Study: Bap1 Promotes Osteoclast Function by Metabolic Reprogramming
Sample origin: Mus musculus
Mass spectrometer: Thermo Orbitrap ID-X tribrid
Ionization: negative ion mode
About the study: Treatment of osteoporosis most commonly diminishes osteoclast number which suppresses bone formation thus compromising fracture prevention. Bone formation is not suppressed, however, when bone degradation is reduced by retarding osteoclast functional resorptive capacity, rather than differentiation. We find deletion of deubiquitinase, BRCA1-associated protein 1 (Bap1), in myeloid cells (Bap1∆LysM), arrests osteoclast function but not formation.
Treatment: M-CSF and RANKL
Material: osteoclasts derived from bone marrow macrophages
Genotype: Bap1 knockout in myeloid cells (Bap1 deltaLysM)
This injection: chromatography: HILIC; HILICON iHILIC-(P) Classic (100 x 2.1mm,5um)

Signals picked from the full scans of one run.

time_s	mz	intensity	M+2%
288	152.002	7.8e3	-
288	666.197	6.4e3	-
288	87.045	6.0e3	-
288	198.125	4.3e3	-
288	303.233	2.3e3	-
288	94.013	2.2e3	-
288	107.050	1.7e3	-
288	162.031	1.7e3	-
288	280.237	1.6e3	-
289	176.056	2.8e4	-
289	68.014	8.8e3	-
291	341.146	2.2e4	-
291	96.977	1.9e4	-
291	391.571	1.8e4	-
291	132.929	1.2e4	-
291	127.897	8.1e3	-
291	144.975	7.1e3	-
291	174.957	6.4e3	-
291	488.164	5.9e3	-
291	81.046	4.1e3	-
291	139.051	3.3e3	-
293	83.025	3.1e4	-
293	88.040	2.2e4	-
293	519.187	1.6e4	-
293	529.190	1.5e4	-
293	115.051	1.3e4	-
293	283.082	1.2e4	-
293	199.170	1.0e4	-
293	77.014	9.7e3	-
293	92.022	8.2e3	-
293	269.249	7.4e3	-
293	210.038	7.4e3	-
293	110.025	7.4e3	-
293	212.835	6.8e3	-
293	141.021	6.7e3	-
293	107.025	5.3e3	-
293	270.102	5.1e3	-
293	120.057	5.0e3	-
293	236.106	4.6e3	-
293	157.050	4.6e3	-
294	293.176	3.9e4	-
294	178.051	3.9e4	-
294	93.009	3.4e4	-
294	91.030	3.2e4	-
294	98.061	3.0e4	-
294	87.008	2.8e4	-
294	639.187	2.7e4	-
294	119.035	2.6e4	-
294	114.936	2.5e4	-
294	125.900	2.4e4	-
294	227.202	2.0e4	-
294	900.299	1.7e4	-
294	412.072	1.5e4	-
294	129.056	1.4e4	-
294	93.001	1.3e4	-
294	157.123	1.2e4	-
294	589.210	1.2e4	-
294	279.233	1.2e4	-
294	148.040	1.2e4	-
294	408.024	1.1e4	-
294	68.690	1.1e4	-
294	68.691	1.1e4	-
294	95.025	9.8e3	-
294	115.040	9.7e3	-
294	269.212	9.0e3	-
294	308.131	8.7e3	-
294	73.029	7.9e3	-
294	221.155	7.2e3	-
294	84.009	7.1e3	-
294	68.996	5.3e3	-
294	362.103	5.2e3	-
294	185.082	5.2e3	-
294	120.066	4.8e3	-
294	93.019	4.5e3	-
294	184.061	4.1e3	-
294	100.004	4.0e3	-
294	133.052	4.0e3	-
296	173.497	3.6e4	-
296	112.052	3.5e4	-
296	77.025	2.5e4	-
296	625.191	2.4e4	-
296	220.083	1.8e4	-
296	386.114	1.4e4	-
296	100.040	1.2e4	-
296	164.072	1.0e4	-
296	253.218	9.7e3	-
296	96.009	8.9e3	-
296	282.252	8.3e3	-
296	154.301	8.1e3	-
296	171.103	7.9e3	-
296	82.030	7.8e3	-
296	103.040	7.8e3	-
296	145.050	6.9e3	-
296	104.025	6.7e3	-
296	312.091	6.3e3	-
296	146.025	6.1e3	-
296	325.184	5.9e3	-
296	123.056	5.5e3	-
296	245.093	5.3e3	-
296	122.025	4.9e3	-
